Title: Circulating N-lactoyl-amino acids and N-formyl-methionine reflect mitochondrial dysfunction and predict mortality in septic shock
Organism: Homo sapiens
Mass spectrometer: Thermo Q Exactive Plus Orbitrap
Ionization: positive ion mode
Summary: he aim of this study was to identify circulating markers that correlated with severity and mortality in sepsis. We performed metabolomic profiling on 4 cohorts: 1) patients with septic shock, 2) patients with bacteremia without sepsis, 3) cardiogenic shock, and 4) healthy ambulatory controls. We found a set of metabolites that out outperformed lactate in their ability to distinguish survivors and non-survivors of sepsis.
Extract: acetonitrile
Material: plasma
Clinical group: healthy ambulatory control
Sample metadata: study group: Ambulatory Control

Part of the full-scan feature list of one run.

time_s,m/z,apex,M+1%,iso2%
312,246.145,1.6e5,-,-
312,160.060,1.2e5,-,-
312,192.069,1.1e5,-,-
312,429.173,1.1e5,-,-
312,203.066,1.0e5,-,-
312,220.082,9.9e4,-,-
312,525.121,8.6e4,-,-
312,185.103,7.5e4,-,-
312,133.097,6.6e4,-,-
312,145.061,5.7e4,-,-
312,118.082,5.5e4,-,-
312,203.148,5.5e4,-,-
312,206.122,4.9e4,-,-
312,267.031,4.8e4,-,-
312,181.072,4.7e4,-,-
312,279.159,4.2e4,-,-
312,101.061,4.2e4,-,-
312,205.086,4.0e4,-,-
312,258.058,3.9e4,-,-
312,107.049,3.7e4,-,-
312,122.096,3.4e4,-,-
313,132.065,6.3e5,-,-
313,86.096,6.1e5,-,-
313,317.056,5.7e5,12,-
313,519.220,5.6e5,-,-
313,80.049,5.6e5,-,-
313,194.117,4.0e5,-,-
313,463.157,3.7e5,-,-
313,458.201,2.4e5,-,-
313,514.264,2.3e5,-,-
313,74.060,2.0e5,-,-
313,339.038,1.9e5,-,-
313,214.130,1.8e5,-,-
313,165.058,1.6e5,-,-
313,259.005,1.5e5,-,-
313,421.151,1.4e5,-,-
313,203.102,1.3e5,-,-
313,188.092,1.2e5,-,-
313,150.086,1.2e5,-,-
313,281.164,1.1e5,-,-
313,337.142,1.1e5,-,-
313,166.081,1.1e5,-,-
313,303.196,1.1e5,-,-
313,302.093,9.8e4,-,-
313,118.065,9.2e4,-,-
313,519.101,8.7e4,-,-
313,105.068,7.8e4,-,-
313,784.583,7.2e4,-,-
313,142.050,6.1e4,-,-
313,196.865,6.0e4,-,-
313,409.112,5.8e4,-,-
313,146.980,5.7e4,-,-
313,806.567,5.5e4,-,-
313,572.235,4.9e4,-,-
313,214.118,4.7e4,-,-
313,360.127,4.1e4,-,-
313,146.053,4.1e4,-,-
313,225.207,3.9e4,-,-
313,158.118,3.8e4,-,-
314,184.094,3.0e5,-,-
314,201.030,2.6e5,-,-
314,283.140,2.0e5,-,-
314,285.116,1.8e5,-,-
314,208.089,1.3e5,-,-
314,269.136,9.3e4,-,-
314,99.044,6.3e4,-,-
314,112.050,5.9e4,-,-
314,127.032,5.7e4,-,-
314,808.582,4.1e4,-,-
314,255.101,3.4e4,-,-
315,142.086,7.7e5,10,-
315,321.081,5.1e5,13,-
315,268.051,4.4e5,-,-
315,146.092,2.6e5,-,-
315,268.073,2.2e5,25,-
315,248.976,2.0e5,-,-
315,164.092,1.9e5,-,-
315,359.037,1.2e5,-,-
315,349.150,8.3e4,-,-
315,365.045,7.4e4,-,-
315,122.060,7.1e4,-,-
315,163.110,6.6e4,-,-
315,254.100,5.9e4,-,-
315,210.073,5.7e4,-,-
315,231.093,5.1e4,-,-
315,314.147,3.7e4,-,-
316,127.050,9.1e5,-,-
316,263.074,6.9e5,8,-
316,114.066,4.5e5,-,-
316,229.088,4.5e5,-,-
316,205.118,4.1e5,-,-
316,156.077,3.5e5,-,-
316,198.124,2.8e5,-,-
316,190.107,2.6e5,-,-
316,215.139,2.5e5,-,-
316,307.026,2.4e5,-,-
316,191.103,2.3e5,-,-
316,81.045,2.2e5,-,-
316,307.138,2.0e5,-,-
316,189.123,2.0e5,-,-
316,202.101,1.9e5,-,-
316,291.106,1.9e5,-,-
316,202.068,1.8e5,-,-
316,318.095,1.8e5,-,-
316,147.113,1.7e5,-,-
316,430.161,1.6e5,-,-
316,324.115,1.5e5,-,-
316,249.085,1.4e5,-,-
316,413.141,1.3e5,-,-
316,248.086,1.3e5,-,-
316,170.092,1.2e5,-,-
316,271.092,1.2e5,-,-
316,110.060,1.2e5,-,-
316,161.038,1.1e5,-,-
316,258.108,1.0e5,-,-
316,262.128,8.9e4,-,-
316,208.118,7.8e4,-,-
316,136.062,6.6e4,-,-
316,172.097,5.9e4,-,-
316,507.066,5.9e4,-,-
316,697.076,5.3e4,-,-
316,270.096,4.8e4,-,-
316,126.066,4.3e4,-,-
316,217.107,3.9e4,-,-
316,154.061,3.7e4,-,-
316,96.056,3.7e4,-,-
316,126.091,3.5e4,-,-
316,243.134,3.5e4,-,-
316,787.602,3.5e4,-,-
316,122.071,3.5e4,-,-
316,327.008,3.0e4,-,-
318,120.066,6.4e5,-,-
318,396.108,5.5e5,-,-
318,381.028,4.3e5,-,-
318,191.017,3.9e5,-,-
318,396.038,3.6e5,-,-
318,334.139,2.6e5,-,-
318,285.156,2.4e5,-,-
318,313.046,2.1e5,-,-
318,213.123,1.4e5,-,-
318,549.056,1.3e5,-,-
318,265.105,9.3e4,-,-
318,254.026,9.2e4,-,-
318,194.102,8.9e4,-,-
318,124.039,8.0e4,-,-
318,228.098,7.5e4,-,-
318,182.092,7.2e4,-,-
318,306.030,6.6e4,-,-
318,312.050,6.5e4,-,-
318,289.071,6.4e4,-,-
318,227.139,6.0e4,-,-
318,485.084,4.7e4,-,-
318,199.180,3.8e4,-,-
319,295.129,6.3e5,-,-
319,88.076,6.0e5,6,-
319,267.120,2.9e5,-,-
319,417.198,1.9e5,-,-
319,267.109,1.5e5,-,-
319,349.073,1.0e5,-,-
319,355.093,9.0e4,-,-
319,346.222,7.4e4,-,-
319,236.149,4.7e4,-,-
320,131.118,8.7e5,7,-
320,114.091,7.2e5,7,-
320,403.010,3.3e5,-,-
320,195.038,2.9e5,-,-
320,75.055,2.0e5,-,-
320,571.038,8.1e4,-,-
320,211.992,7.8e4,-,-
320,586.049,6.5e4,-,-
320,397.023,5.6e4,-,-
320,97.076,4.7e4,-,-
320,344.207,4.6e4,-,-
320,230.140,3.7e4,-,-
321,93.065,3.8e5,-,-
321,159.076,3.5e5,-,-
321,131.082,2.8e5,-,-
321,228.973,2.8e5,-,-
321,96.922,1.6e5,-,-
321,249.037,1.4e5,-,-
321,125.071,1.4e5,-,-
321,104.992,1.1e5,-,-
321,138.055,8.7e4,-,-
321,100.039,6.4e4,-,-
321,76.076,5.8e4,-,-
321,182.118,5.4e4,-,-
321,187.144,4.8e4,-,-
321,101.035,3.7e4,-,-
321,175.144,3.2e4,-,-
322,166.086,8.3e5,-,-
322,225.047,6.5e5,-,-
322,219.026,6.2e5,-,-
322,160.097,5.9e5,-,-
322,244.947,2.1e5,-,-
322,375.098,1.6e5,-,-
322,200.128,1.1e5,-,-
322,147.022,7.6e4,-,-
322,218.042,6.1e4,-,-
322,230.186,3.9e4,-,-
324,146.118,8.9e5,-,-
324,283.062,7.0e5,-,-
324,137.943,3.8e5,-,-
324,181.037,2.9e5,-,-
324,78.956,2.1e5,-,-
324,185.999,1.8e5,-,-
324,176.128,1.8e5,-,-
325,376.787,3.9e5,-,-
325,198.053,2.2e5,-,-
325,204.042,2.2e5,-,-
325,158.021,2.0e5,-,-
325,476.744,1.8e5,-,-
325,414.744,1.5e5,-,-
325,378.786,1.1e5,-,-
325,314.845,9.5e4,-,-
326,200.068,2.4e5,-,-
326,242.079,2.2e5,-,-
326,474.764,2.2e5,-,-
326,186.071,2.1e5,-,-
326,166.951,2.0e5,-,-
326,179.982,1.7e5,-,-
326,510.740,1.4e5,-,-
326,191.982,1.4e5,-,-
326,414.762,1.4e5,-,-
326,195.977,1.3e5,-,-
326,158.040,1.3e5,-,-
326,267.111,1.3e5,-,-
327,136.944,8.7e5,-,-
327,112.896,7.9e5,-,-
327,472.785,5.3e5,-,-
327,668.736,3.3e5,-,-
327,84.911,2.7e5,-,-
327,608.718,2.6e5,-,-
327,766.711,2.3e5,-,-
327,169.961,1.9e5,-,-
327,708.694,1.8e5,-,-
327,572.760,1.8e5,-,-
327,610.716,1.8e5,-,-
327,806.668,1.7e5,-,-
327,737.707,1.5e5,-,-
327,454.832,1.3e5,-,-
327,476.762,1.1e5,-,-
327,650.785,1.0e5,-,-
327,340.055,9.8e4,-,-
327,355.012,8.8e4,-,-
327,276.908,8.3e4,-,-
327,512.739,6.8e4,-,-
328,628.802,8.9e5,14,42
328,486.837,7.3e5,10,49
328,530.827,6.4e5,-,-
328,532.844,6.4e5,16,-
328,862.714,6.3e5,-,-
328,822.779,6.2e5,-,-
328,136.933,6.2e5,-,-
328,630.823,5.4e5,-,-
328,194.905,5.2e5,-,-
328,584.814,4.4e5,-,-
328,630.781,4.3e5,-,-
328,824.777,4.0e5,-,-
328,864.714,3.6e5,-,-
328,274.910,3.5e5,-,-
328,512.874,3.2e5,-,-
328,960.690,3.2e5,-,-
328,804.671,2.9e5,-,-
328,214.084,2.7e5,-,-
328,570.761,2.7e5,-,-
328,474.783,2.7e5,-,-
328,962.685,2.6e5,-,-
328,376.806,2.5e5,-,-
328,716.746,2.4e5,-,-
328,263.002,2.4e5,-,-
328,532.806,2.2e5,-,-
328,706.694,2.2e5,-,-
328,514.832,2.2e5,-,-
328,176.865,1.9e5,-,-
328,687.725,1.9e5,-,-
328,356.855,1.9e5,-,-
328,432.851,1.9e5,-,-
328,632.782,1.9e5,-,-
328,624.748,1.9e5,-,-
328,670.737,1.7e5,-,-
328,534.804,1.7e5,-,-
328,610.850,1.6e5,-,-
328,632.760,1.6e5,-,-
328,222.899,1.5e5,-,-
328,416.855,1.5e5,-,-
328,514.872,1.4e5,-,-
328,638.736,1.3e5,-,-
328,526.772,1.3e5,-,-
328,572.780,1.2e5,-,-
328,390.858,1.2e5,-,-
328,236.903,1.2e5,-,-
328,964.670,1.1e5,-,-
328,121.916,8.3e4,-,-
330,318.878,7.4e5,13,35
330,220.901,5.4e5,-,-
330,414.897,5.0e5,-,-
330,230.079,3.7e5,-,-
330,532.825,3.5e5,-,-
330,388.860,3.4e5,-,-
330,586.813,2.6e5,-,-
330,376.825,2.4e5,-,-
330,256.982,2.2e5,-,-
330,138.933,2.0e5,-,-
330,94.933,2.0e5,-,-
330,474.802,2.0e5,-,-
330,920.755,2.0e5,-,-
330,79.990,1.8e5,-,-
330,416.895,1.7e5,-,-
330,110.027,1.4e5,-,-
330,123.920,1.3e5,-,-
330,618.768,1.2e5,-,-
330,315.879,1.2e5,-,-
330,534.823,7.2e4,-,-
331,660.862,8.3e5,-,-
331,114.893,7.5e5,-,-
331,308.849,6.1e5,-,-
331,434.867,5.8e5,-,-
331,753.828,4.0e5,-,-
331,121.923,3.8e5,-,-
331,207.977,3.6e5,-,-
331,294.879,3.1e5,-,-
331,109.917,3.1e5,-,-
331,310.847,3.1e5,-,-
331,428.795,2.8e5,-,-
331,793.763,2.2e5,-,-
331,265.035,1.9e5,-,-
331,662.859,1.8e5,-,-
331,124.923,1.8e5,-,-
331,518.874,1.7e5,-,-
331,758.838,1.7e5,-,-
331,94.926,1.6e5,-,-
331,697.785,1.2e5,-,-
331,83.222,1.1e5,-,-
331,157.046,9.9e4,-,-
331,561.870,9.3e4,-,-
331,506.801,9.2e4,-,-
332,390.947,9.2e5,-,-
332,224.943,8.0e5,-,-
332,404.866,8.0e5,-,-
332,491.934,7.6e5,-,-
332,221.933,7.2e5,-,-
332,690.898,7.1e5,-,-
332,132.066,6.9e5,-,-
332,401.855,6.8e5,-,-
332,461.895,5.7e5,-,-
332,689.888,5.6e5,-,-
332,592.921,5.5e5,-,-
332,395.955,5.5e5,-,-
332,297.978,5.3e5,-,-
332,494.944,5.2e5,-,-
332,719.924,4.6e5,-,-
332,716.914,4.6e5,-,-
332,77.927,4.0e5,-,-
332,684.878,4.0e5,-,-
332,502.842,3.8e5,-,-
332,398.965,3.7e5,-,-
332,406.863,3.6e5,-,-
332,586.900,3.5e5,-,-
332,756.838,3.4e5,-,-
332,324.918,3.4e5,-,-
332,303.879,3.3e5,-,-
332,300.988,3.3e5,-,-
332,591.910,3.1e5,-,-
332,499.832,3.0e5,-,-
332,493.932,3.0e5,-,-
332,692.897,2.9e5,-,-
332,321.908,2.9e5,-,-
332,621.947,2.9e5,-,-
332,366.911,2.8e5,-,-
332,695.785,2.8e5,-,-
332,600.819,2.7e5,-,-
332,698.797,2.7e5,-,-
332,594.919,2.6e5,-,-
332,368.926,2.6e5,-,-
332,562.863,2.5e5,-,-
332,686.877,2.5e5,-,-
332,403.853,2.3e5,-,-
332,234.933,2.3e5,-,-
332,365.916,2.3e5,-,-
332,796.772,2.2e5,-,-
332,515.864,2.2e5,-,-
332,172.973,2.1e5,-,-
332,332.911,2.1e5,-,-
332,597.809,1.9e5,-,-
332,464.887,1.9e5,-,-
332,226.941,1.8e5,-,-
332,98.926,1.8e5,-,-
332,270.950,1.8e5,-,-
332,564.880,1.8e5,-,-
332,559.853,1.7e5,-,-
332,223.931,1.7e5,-,-
332,94.933,1.7e5,-,-
332,153.003,1.7e5,-,-
332,854.813,1.6e5,-,-
332,504.841,1.6e5,-,-
332,403.835,1.6e5,-,-
332,406.845,1.5e5,-,-
332,461.877,1.4e5,-,-
332,501.831,1.4e5,-,-
332,348.956,1.3e5,-,-
